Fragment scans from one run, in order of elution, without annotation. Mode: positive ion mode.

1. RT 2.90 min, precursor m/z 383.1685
365.267(100)  347.239(14)  337.374(14)  325.276(20)  323.197(25)  309.185(19)  295.192(32)  267.154(14)  253.117(47)  251.165(16)  237.148(9)  209.133(12)  195.165(15)  193.150(9)  180.924(15)  164.119(11)  137.062(25)  123.037(21)

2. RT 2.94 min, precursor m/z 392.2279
375.150(100)  374.295(51)  357.209(33)  337.168(12)  332.069(15)  329.218(9)  262.209(11)  171.211(8)  157.158(21)  127.078(8)  124.991(9)  123.123(12)  115.108(15)  113.031(24)  109.145(9)  101.139(9)  99.029(21)  97.081(18)

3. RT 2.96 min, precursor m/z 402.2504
385.227(15)  355.210(30)  354.207(41)  353.205(100)  352.200(57)  284.264(21)  283.263(46)  282.908(17)  275.062(16)  255.122(25)  248.231(16)  223.110(20)  222.243(19)  222.110(58)  221.107(61)  197.079(16)  163.072(15)  146.035(15)

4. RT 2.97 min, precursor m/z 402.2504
386.281(57)  385.253(100)  368.263(7)  361.345(6)  359.273(9)  357.396(10)  356.670(6)  354.373(11)  353.358(12)  352.317(7)  345.390(6)  343.188(16)  329.099(17)  315.075(7)  303.232(6)  283.248(13)  271.175(11)  123.136(6)

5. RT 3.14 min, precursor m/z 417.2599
401.230(100)  400.433(26)  383.282(26)  373.281(7)  367.118(6)  358.245(9)  355.262(4)  341.144(17)  288.296(4)  181.138(4)  169.126(4)  157.187(8)  151.145(4)  125.127(5)  123.151(8)  113.118(6)  111.130(6)  99.110(8)

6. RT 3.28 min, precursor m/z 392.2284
375.145(100)  374.228(51)  373.365(11)  357.203(32)  356.241(8)  341.189(8)  337.055(10)  332.176(8)  329.096(10)  171.113(9)  169.095(7)  157.043(20)  127.072(7)  115.061(10)  113.113(21)  111.061(8)  99.027(22)  97.105(14)

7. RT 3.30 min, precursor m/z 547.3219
538.547(9)  530.287(61)  529.341(100)  528.587(23)  515.300(7)  512.320(18)  511.421(15)  503.350(9)  501.357(9)  489.306(16)  487.098(31)  473.336(8)  459.323(12)  449.121(9)  435.207(7)  427.259(8)  417.237(25)  359.225(10)

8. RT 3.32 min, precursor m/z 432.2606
415.225(100)  414.383(15)  413.364(3)  397.286(16)  387.166(16)  381.220(6)  355.131(6)  302.182(5)  171.115(3)  169.099(3)  157.040(3)  153.173(3)  127.104(4)  123.090(4)  113.075(4)  111.047(5)  99.128(5)  97.050(4)

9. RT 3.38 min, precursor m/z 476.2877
459.303(100)  458.497(22)  457.485(5)  441.248(20)  440.265(3)  425.279(4)  417.126(5)  416.296(7)  413.148(4)  401.346(5)  399.219(11)  346.233(11)  232.284(4)  169.153(4)  157.099(8)  123.148(9)  113.147(8)  111.094(4)

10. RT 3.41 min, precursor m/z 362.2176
362.222(97)  345.125(100)  344.211(35)  327.265(10)  303.100(6)  302.075(9)  287.210(6)  232.211(8)  181.186(7)  157.123(13)  141.169(8)  123.123(12)  115.114(6)  113.036(16)  111.062(6)  101.045(10)  99.070(21)  97.124(18)

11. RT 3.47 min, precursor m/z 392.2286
375.146(100)  374.256(68)  373.424(12)  357.233(29)  356.269(12)  346.207(8)  337.115(12)  329.192(12)  171.193(11)  169.119(8)  157.159(18)  124.941(9)  123.005(12)  115.045(14)  113.087(21)  111.082(11)  98.982(24)  97.062(19)

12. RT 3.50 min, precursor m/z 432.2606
416.276(100)  415.294(90)  398.278(18)  397.328(12)  389.300(7)  388.273(27)  387.399(16)  377.133(11)  375.268(12)  374.270(7)  373.178(23)  369.327(6)  345.237(8)  335.119(11)  321.094(11)  303.223(8)  293.175(9)  123.143(8)

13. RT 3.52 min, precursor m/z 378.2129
361.184(89)  360.181(100)  318.113(17)  248.165(31)  171.086(21)  157.143(34)  155.137(19)  151.152(14)  141.093(34)  125.151(13)  123.105(29)  115.012(41)  113.054(37)  111.076(21)  101.119(28)  99.044(71)  97.033(63)  95.022(26)

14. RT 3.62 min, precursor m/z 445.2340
436.859(18)  429.160(69)  428.254(69)  427.235(100)  426.410(11)  410.247(16)  409.432(18)  399.339(21)  387.284(9)  385.228(24)  371.292(8)  357.030(11)  347.122(10)  325.198(8)  313.199(16)  271.249(11)  197.134(11)  183.118(9)

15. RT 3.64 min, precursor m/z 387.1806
370.250(3)  369.209(8)  341.389(2)  281.070(41)  265.147(10)  263.083(15)  245.060(3)  233.141(4)  203.136(3)  144.987(4)  137.057(2)  127.033(16)  119.104(5)  109.067(3)  105.074(100)  97.036(5)

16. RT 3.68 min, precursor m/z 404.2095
387.209(100)  386.435(25)  385.303(4)  369.221(13)  359.155(4)  353.211(3)  351.060(3)  341.200(9)  243.171(3)  185.115(3)  169.143(3)  157.083(4)  139.088(3)  115.139(3)  113.114(3)  111.118(3)  99.081(5)  97.062(3)

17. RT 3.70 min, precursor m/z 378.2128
361.251(100)  360.315(90)  343.216(37)  248.246(28)  190.869(13)  183.052(13)  171.157(15)  157.044(59)  141.151(34)  139.081(17)  123.150(32)  115.141(54)  113.103(34)  111.132(28)  109.120(15)  101.137(31)  99.042(88)  97.127(54)

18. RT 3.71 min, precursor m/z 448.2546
431.188(100)  430.330(31)  413.210(22)  385.255(9)  371.086(9)  318.159(28)  204.068(11)  169.143(26)  157.036(16)  141.037(7)  125.006(8)  122.994(11)  115.093(15)  112.991(12)  111.038(8)  109.088(9)  99.027(12)  97.042(13)

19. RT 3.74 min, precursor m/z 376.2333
359.139(100)  358.083(22)  341.141(34)  340.355(5)  331.237(5)  317.114(5)  316.113(8)  313.127(5)  299.173(7)  171.073(6)  169.097(9)  157.024(47)  115.138(8)  113.058(5)  111.060(5)  101.106(5)  99.031(24)  97.035(13)

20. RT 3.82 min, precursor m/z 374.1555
374.156(100)  177.086(4)  176.082(23)  148.050(1)

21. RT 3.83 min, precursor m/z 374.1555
357.179(100)  356.176(17)  339.214(19)  329.121(12)  314.213(5)  311.318(6)  297.206(15)  177.178(5)  176.156(25)  169.112(7)  123.117(6)

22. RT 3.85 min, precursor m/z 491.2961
475.294(89)  474.470(100)  473.778(14)  457.354(46)  432.163(37)  429.304(8)  415.132(14)  362.203(60)  345.257(11)  319.217(11)  287.261(11)  248.218(11)  157.079(19)  141.100(18)  125.127(12)  123.137(23)  113.001(21)  111.068(10)

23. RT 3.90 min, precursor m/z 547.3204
530.348(62)  529.224(100)  512.281(20)  511.233(12)  503.212(8)  501.419(10)  489.335(22)  487.344(27)  484.289(6)  473.348(5)  471.400(6)  459.172(10)  449.205(9)  443.246(7)  417.247(36)  295.132(6)  287.199(6)  137.162(6)

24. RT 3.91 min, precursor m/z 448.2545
431.212(100)  430.328(34)  413.194(23)  392.181(10)  385.173(8)  371.208(9)  318.275(30)  204.057(8)  187.084(6)  169.115(20)  157.130(11)  141.137(9)  125.046(8)  123.053(9)  115.029(15)  113.027(13)  109.068(8)  99.054(13)

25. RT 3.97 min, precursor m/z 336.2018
319.178(51)  318.241(100)  301.185(15)  300.239(10)  294.244(7)  290.212(14)  285.248(8)  276.239(13)  222.229(18)  218.093(8)  206.188(10)  164.142(8)  137.077(6)  123.134(11)  115.082(13)  111.034(9)  101.130(7)  97.106(11)

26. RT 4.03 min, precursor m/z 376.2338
359.210(100)  358.339(24)  341.117(40)  331.254(6)  316.211(9)  313.041(6)  299.191(11)  171.016(5)  169.008(10)  157.124(46)  141.097(5)  125.028(6)  123.041(7)  115.072(7)  113.137(13)  111.099(8)  99.037(35)  97.081(11)

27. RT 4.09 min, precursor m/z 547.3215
538.601(19)  530.340(78)  529.478(100)  528.739(36)  515.249(9)  512.376(30)  511.524(15)  503.336(17)  501.400(11)  489.408(27)  487.287(37)  459.326(26)  449.083(14)  443.246(12)  417.190(55)  373.229(9)  357.146(12)  303.210(9)

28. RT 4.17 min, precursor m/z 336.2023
319.238(34)  318.234(100)  301.231(9)  300.273(16)  290.191(7)  285.262(11)  278.176(10)  276.154(12)  222.123(13)  206.190(9)  180.122(7)  131.157(6)  125.061(7)  123.133(9)  114.990(10)  101.139(14)  99.042(8)  97.129(6)

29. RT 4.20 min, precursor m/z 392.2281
392.225(100)  375.176(66)  374.287(42)  373.421(9)  357.198(24)  356.236(10)  341.185(10)  336.927(8)  329.121(9)  262.154(8)  171.170(7)  157.115(17)  127.066(7)  123.097(6)  115.139(8)  113.131(18)  101.109(8)  99.055(19)

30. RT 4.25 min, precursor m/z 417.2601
401.206(100)  400.409(27)  383.306(21)  358.341(3)  355.226(5)  341.214(10)  288.142(4)  227.104(4)  169.106(3)  157.072(9)  140.996(5)  139.061(4)  123.111(5)  115.030(3)  113.109(9)  101.050(3)  99.045(11)  97.120(4)

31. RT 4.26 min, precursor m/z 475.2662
459.242(100)  458.513(20)  457.278(5)  441.140(21)  425.262(5)  416.409(4)  399.168(10)  346.218(14)  215.074(5)  157.024(7)  155.203(4)  141.058(4)  139.114(4)  123.048(10)  115.085(3)  113.035(9)  111.111(5)  99.030(5)

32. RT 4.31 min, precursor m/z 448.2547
431.196(91)  430.254(30)  429.223(6)  413.250(18)  392.090(100)  391.022(26)  371.268(10)  318.259(23)  204.069(11)  187.070(6)  169.094(22)  157.048(10)  123.090(10)  115.039(16)  113.122(8)  109.134(7)  101.131(7)  99.036(15)

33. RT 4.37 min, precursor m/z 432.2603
415.225(100)  414.397(14)  413.457(4)  397.172(13)  396.352(6)  387.204(4)  381.230(4)  355.149(4)  302.176(6)  169.104(4)  167.126(3)  157.078(3)  127.091(3)  123.136(4)  113.035(5)  111.034(4)  99.113(4)  97.028(4)

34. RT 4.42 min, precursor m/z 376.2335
359.187(100)  358.368(26)  341.191(30)  299.116(9)  225.107(6)  202.128(6)  201.031(9)  171.169(6)  169.030(8)  157.071(46)  141.179(6)  123.043(8)  115.019(6)  113.037(9)  111.145(5)  101.057(5)  99.007(39)  97.082(12)

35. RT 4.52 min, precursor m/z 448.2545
431.253(100)  429.739(19)  413.250(27)  392.220(30)  391.189(11)  371.217(14)  318.235(45)  204.185(12)  187.119(14)  169.062(26)  157.041(16)  141.050(10)  123.139(17)  115.089(20)  113.025(16)  111.076(10)  99.093(20)  97.040(14)

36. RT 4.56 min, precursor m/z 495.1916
477.406(3)  439.773(3)  439.151(100)  369.207(14)

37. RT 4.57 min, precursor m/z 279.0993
262.208(7)  261.164(100)  243.173(17)  236.999(4)  233.252(10)  223.201(4)  221.197(10)  219.162(10)  205.130(7)  195.187(3)  191.183(4)  177.155(4)  165.145(4)  151.092(5)  149.135(5)  141.095(3)  137.155(5)  123.087(5)

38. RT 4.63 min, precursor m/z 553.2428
536.338(5)  535.309(24)  534.520(6)  496.223(4)  495.213(100)  493.267(9)  465.198(6)  449.260(4)  423.157(13)  421.285(3)  407.310(4)  367.147(4)  365.184(6)  323.144(4)  309.234(8)  307.168(4)  295.264(4)  267.155(4)

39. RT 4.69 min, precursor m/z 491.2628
475.247(77)  474.430(100)  473.493(18)  457.075(35)  432.268(31)  415.175(11)  362.202(62)  213.179(9)  169.056(11)  157.100(19)  153.161(9)  141.147(12)  137.086(10)  131.119(10)  123.108(17)  115.069(10)  113.040(19)  111.041(17)

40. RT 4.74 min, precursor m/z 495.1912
495.189(61)  439.129(100)  383.067(6)  369.183(67)  313.120(36)  283.110(9)  267.120(3)  251.125(3)  245.094(4)  227.047(5)  209.057(5)  195.042(65)  193.085(4)  181.026(19)  179.047(6)  165.031(7)  127.016(5)  123.042(4)

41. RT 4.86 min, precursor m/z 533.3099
525.349(10)  524.745(41)  516.331(52)  515.262(100)  498.283(17)  497.323(15)  489.253(9)  488.382(12)  487.413(14)  475.298(15)  474.582(7)  473.260(31)  449.205(14)  445.249(10)  435.270(8)  403.226(28)  393.307(9)  343.186(11)

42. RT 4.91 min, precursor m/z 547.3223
538.999(9)  538.230(18)  530.292(60)  529.380(100)  528.603(27)  515.358(11)  512.205(21)  511.255(8)  503.328(12)  501.369(9)  489.237(20)  487.164(30)  473.378(12)  459.302(15)  417.245(37)  389.089(9)  374.228(8)  359.318(9)

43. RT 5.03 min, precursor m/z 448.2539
431.205(100)  430.393(56)  429.370(14)  413.346(30)  393.163(54)  381.305(11)  371.283(15)  318.155(40)  204.177(13)  169.057(29)  157.135(19)  141.067(13)  123.041(17)  115.081(19)  113.004(13)  111.097(13)  99.107(16)  97.056(20)

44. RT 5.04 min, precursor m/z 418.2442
401.253(100)  399.777(6)  383.126(24)  373.199(4)  359.316(5)  358.184(10)  355.095(5)  343.151(6)  341.236(13)  169.021(4)  157.109(15)  141.098(5)  139.091(6)  123.074(6)  113.117(7)  111.096(7)  99.062(10)  97.107(9)

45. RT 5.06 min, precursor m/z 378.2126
378.216(100)  361.224(49)  360.319(68)  359.267(9)  343.276(13)  318.291(17)  248.136(18)  157.024(42)  141.087(26)  137.153(13)  123.115(10)  115.045(47)  113.093(27)  111.096(27)  109.128(10)  101.075(26)  99.055(37)  95.122(9)

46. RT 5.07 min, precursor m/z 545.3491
536.553(6)  528.325(46)  527.245(100)  510.426(15)  509.544(6)  501.462(11)  487.452(24)  486.515(16)  485.278(22)  483.072(6)  469.460(28)  468.450(26)  457.379(7)  415.148(27)  357.115(10)  355.301(7)  271.117(8)  253.237(8)

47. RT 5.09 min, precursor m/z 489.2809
480.867(45)  472.271(57)  471.314(100)  454.297(13)  453.280(12)  445.115(11)  443.317(12)  433.240(85)  432.344(31)  431.299(12)  429.273(17)  425.217(7)  412.271(5)  401.207(11)  377.256(10)  359.298(8)  357.265(7)  329.195(6)

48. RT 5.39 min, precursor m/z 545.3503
528.362(77)  527.359(100)  510.361(38)  509.246(13)  501.246(13)  487.344(21)  469.664(12)  447.242(14)  431.307(13)  415.185(22)  413.251(17)  361.374(10)  355.440(12)  328.351(11)  295.954(10)  279.185(11)  271.112(14)  209.220(10)

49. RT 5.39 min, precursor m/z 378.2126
361.177(86)  360.339(100)  343.272(19)  321.295(17)  317.831(21)  290.318(20)  248.200(49)  171.216(17)  168.991(20)  159.164(25)  157.192(41)  141.033(41)  123.010(36)  115.036(79)  113.121(45)  111.115(31)  101.113(45)  97.052(66)

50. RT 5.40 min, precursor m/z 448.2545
431.260(100)  430.393(53)  429.525(12)  413.317(25)  412.402(9)  388.268(9)  371.262(8)  318.283(34)  204.095(10)  169.103(23)  157.140(14)  139.104(9)  122.977(14)  115.137(16)  113.088(11)  109.121(12)  99.048(17)  97.053(12)

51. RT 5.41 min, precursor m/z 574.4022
557.337(100)  556.557(39)  555.796(15)  539.313(47)  538.322(9)  523.320(6)  521.392(6)  516.294(6)  514.286(8)  513.616(5)  499.357(6)  497.283(16)  444.268(11)  401.253(7)  383.297(5)  255.208(5)  171.087(5)  123.097(9)

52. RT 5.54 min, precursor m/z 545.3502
528.346(86)  527.477(100)  510.438(14)  509.479(38)  501.244(34)  487.323(19)  457.300(21)  415.384(39)  413.448(18)  404.351(13)  389.338(14)  297.219(37)  285.153(14)  283.195(23)  269.970(16)  239.254(19)  227.138(22)  184.183(13)

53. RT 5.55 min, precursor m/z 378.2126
361.281(65)  360.196(100)  343.263(21)  342.225(16)  322.237(19)  321.120(15)  318.245(14)  290.258(16)  248.126(24)  157.127(41)  141.074(28)  139.149(17)  123.061(38)  115.104(46)  113.063(32)  101.133(31)  99.064(40)  97.052(35)

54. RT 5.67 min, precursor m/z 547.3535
539.579(11)  538.810(23)  530.247(81)  529.422(100)  528.734(18)  512.402(30)  511.289(15)  488.424(12)  487.368(36)  485.662(12)  484.246(9)  459.273(23)  447.382(9)  417.274(22)  365.226(9)  286.832(9)  269.269(9)  137.083(9)

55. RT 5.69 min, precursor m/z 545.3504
536.671(13)  528.365(66)  527.347(100)  510.377(25)  509.410(22)  487.377(34)  485.187(32)  468.523(25)  463.143(14)  451.246(14)  429.143(13)  415.251(18)  405.366(11)  404.094(14)  359.443(11)  355.329(15)  341.382(11)  153.051(15)

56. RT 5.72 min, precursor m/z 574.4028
566.112(6)  565.399(6)  557.364(100)  556.499(45)  555.580(8)  539.314(66)  523.328(7)  521.442(8)  516.502(8)  514.462(11)  511.254(6)  499.343(7)  497.247(12)  444.405(5)  401.367(6)  297.296(5)  235.131(5)  211.089(7)

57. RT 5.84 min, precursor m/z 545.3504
536.572(21)  528.281(41)  527.312(100)  510.424(16)  509.457(13)  501.561(16)  487.427(24)  485.198(13)  457.394(16)  431.400(10)  415.389(28)  371.164(9)  327.207(8)  314.325(8)  297.259(8)  285.234(10)  267.317(8)  127.166(9)

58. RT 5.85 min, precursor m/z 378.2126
361.290(82)  360.413(100)  343.285(27)  332.361(32)  320.281(20)  318.227(20)  248.213(41)  191.201(16)  157.083(50)  155.197(20)  141.161(32)  123.057(46)  116.149(16)  115.108(70)  113.120(38)  111.101(31)  99.090(55)  97.100(49)

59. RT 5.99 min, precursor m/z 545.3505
528.326(44)  527.408(100)  526.485(43)  525.408(7)  510.269(13)  509.309(7)  487.382(19)  485.232(28)  471.196(12)  441.315(7)  435.460(8)  425.315(7)  415.212(14)  389.312(7)  355.063(7)  246.186(9)  229.151(7)  186.120(9)

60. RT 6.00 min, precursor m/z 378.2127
361.302(88)  360.329(100)  359.421(13)  343.147(22)  332.355(21)  318.241(15)  248.218(52)  165.201(12)  157.107(24)  141.056(34)  139.046(14)  123.149(35)  115.007(64)  113.055(33)  111.131(36)  109.114(20)  99.054(58)  97.115(35)

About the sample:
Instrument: LTQ Velos ETD
Sample: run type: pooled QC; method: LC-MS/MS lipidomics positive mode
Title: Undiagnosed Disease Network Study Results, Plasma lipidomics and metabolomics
